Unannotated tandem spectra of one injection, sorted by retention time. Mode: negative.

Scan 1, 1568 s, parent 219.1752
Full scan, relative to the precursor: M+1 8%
219.1756 999
184.0842 7
133.0650 11
77.0884 7
77.0522 8
77.0275 8
75.9302 6
73.9067 6

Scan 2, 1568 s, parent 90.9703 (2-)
93.0004 697
90.9704 71
75.9613 46
74.9898 999
59.9662 113

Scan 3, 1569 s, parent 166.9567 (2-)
184.9669 120
184.4768 24
183.9948 38
166.9569 398
155.7308 38
140.9775 217
133.5191 20
122.9667 999
107.1861 22
96.9856 23
96.2201 23
92.4229 28
86.3614 25
84.2428 20
80.5401 22
77.0811 23
77.0765 30
77.0578 25
77.0454 34
77.0360 25
77.0197 28
70.7871 27
70.7515 24
60.9921 278
59.9840 97
58.9345 20
56.9945 100
56.4655 24

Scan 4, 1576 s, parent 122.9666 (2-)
143.5474 149
133.4750 188
122.9661 218
99.4911 162
96.2240 227
87.8758 185
76.7244 188
73.4578 174
72.8296 159
70.3878 154
64.4120 189
59.9839 919
59.8877 150
58.9328 169
56.9945 999
54.1243 207

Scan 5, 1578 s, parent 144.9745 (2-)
155.7195 211
133.5008 186
132.9428 94
121.7770 114
120.8309 92
101.8915 102
100.9845 92
88.0863 99
87.7171 102
87.4408 106
84.1287 153
84.0095 114
80.3154 101
77.9397 120
76.9687 124
76.9242 120
76.8647 130
74.0466 91
73.8303 102
73.6575 100
73.6315 105
70.7853 113
70.6972 137
70.6933 203
70.5936 112
65.8816 98
64.4121 100
60.9918 94
56.9946 999
55.8384 86

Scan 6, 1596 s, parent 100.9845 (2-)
60.9920 574
56.9947 999

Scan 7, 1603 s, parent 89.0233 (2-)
107.8788 8
92.0960 6
92.0896 7
91.0949 6
89.0234 999
87.0075 14
86.3625 8
73.5503 6
73.2592 6
71.0125 31
70.6954 9
70.6669 8
70.6517 6
70.6476 8
70.5672 8
69.7467 6
68.9753 6
67.8443 6
65.2782 6
62.8139 7
59.0126 7

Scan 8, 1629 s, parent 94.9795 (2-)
94.9797 389
76.9690 999
58.9707 22

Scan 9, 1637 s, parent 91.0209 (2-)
93.0003 673
91.0211 153
75.9611 46
74.9897 999
59.9661 113
59.0124 31

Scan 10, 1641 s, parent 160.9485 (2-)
160.9484 29
116.9585 279
72.9686 516
60.9920 999

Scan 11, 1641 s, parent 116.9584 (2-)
133.3474 33
122.9972 24
112.3892 20
86.3654 29
73.0281 113
72.9686 345
71.0489 34
70.6978 28
70.3306 25
67.5915 25
62.2561 23
60.9920 999
58.9368 29
54.1277 44

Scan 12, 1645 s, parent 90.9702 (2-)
93.0004 704
90.9704 95
75.9613 46
74.9898 999
59.9662 115

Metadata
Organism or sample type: Homo sapiens
Mass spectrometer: Thermo Q Exactive HF hybrid Orbitrap
Preparation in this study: Stool polar metabolite extraction at 10 mg/mL; HILIC (SeQuant ZIC-pHILIC) LC-MS/MS on Thermo Q Exactive HF with data-dependent acquisition.
Study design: Global polar stool metabolomics in children at high risk of peanut allergy, comparing those who developed peanut allergy with those who stayed tolerant. Stool was sampled in infancy and again in mid-childhood from the same children.
Clinical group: not peanut allergic (tolerant)
Time: infancy
Material: feces
Sample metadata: allergic infant: Tolerant infant
Study: Stool global metabolite levels in peanut allergy (Part 2)
Repository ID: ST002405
